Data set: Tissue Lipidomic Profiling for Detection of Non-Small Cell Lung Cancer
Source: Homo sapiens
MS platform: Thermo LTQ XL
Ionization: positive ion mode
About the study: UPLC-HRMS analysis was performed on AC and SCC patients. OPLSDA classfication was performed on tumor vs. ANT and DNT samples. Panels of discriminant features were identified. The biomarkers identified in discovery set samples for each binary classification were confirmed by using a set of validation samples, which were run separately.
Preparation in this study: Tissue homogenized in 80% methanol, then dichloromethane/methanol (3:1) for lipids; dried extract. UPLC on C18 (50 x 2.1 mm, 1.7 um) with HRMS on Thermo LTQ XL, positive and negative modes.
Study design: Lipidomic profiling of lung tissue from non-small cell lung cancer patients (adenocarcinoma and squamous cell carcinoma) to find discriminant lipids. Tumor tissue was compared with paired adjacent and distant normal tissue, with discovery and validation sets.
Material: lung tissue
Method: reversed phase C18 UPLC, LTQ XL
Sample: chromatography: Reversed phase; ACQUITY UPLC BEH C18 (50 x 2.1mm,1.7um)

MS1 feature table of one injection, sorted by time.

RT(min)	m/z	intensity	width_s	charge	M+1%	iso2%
8.03	742.503	5.2e5	10	-	-	-
8.03	742.629	4.0e5	18	-	-	-
8.03	206.089	2.9e5	28	-	-	-
8.03	848.613	1.9e5	20	-	-	-
8.03	399.347	1.9e5	23	-	-	-
8.05	795.668	5.3e5	13	-	-	-
8.05	144.982	3.4e5	71	-	-	-
8.05	222.152	2.2e5	15	-	-	-
8.05	228.232	1.9e5	12	-	-	-
8.08	102.092	2.2e5	45	-	-	-
8.08	137.046	2.0e5	26	-	-	-
8.08	125.986	1.6e5	10	-	-	-
8.08	182.009	1.6e5	8	-	-	-
8.08	185.642	1.5e5	12	-	-	-
8.11	804.588	6.3e5	43	-	-	-
8.11	162.094	4.9e5	56	-	-	-
8.11	198.649	4.1e5	23	-	-	-
8.11	235.169	2.3e5	23	-	-	-
8.11	198.900	2.2e5	20	-	-	-
8.14	228.196	4.1e5	35	-	-	-
8.14	364.260	3.5e5	23	-	-	-
8.16	748.602	4.5e5	25	-	-	-
8.16	676.519	3.5e5	15	-	-	-
8.16	679.511	2.9e5	36	-	-	-
8.16	199.180	2.6e5	28	-	-	-
8.16	539.542	2.6e5	13	-	-	-
8.16	124.087	2.4e5	38	-	-	-
8.16	833.584	2.2e5	15	-	-	-
8.19	419.315	6.5e5	86	1	29	-
8.19	750.613	6.1e5	15	-	-	-
8.19	556.493	3.8e5	38	-	-	-
8.19	114.091	3.5e5	68	-	-	-
8.19	204.141	2.5e5	20	-	-	-
8.22	744.548	1.5e6	13	-	-	-
8.22	806.604	7.0e5	30	-	-	-
8.22	522.523	4.2e5	8	-	-	-
8.22	179.064	4.1e5	23	-	-	-
8.22	841.573	2.4e5	17	-	-	-
8.22	102.116	1.6e5	15	-	-	-
8.22	102.156	1.4e5	10	-	-	-
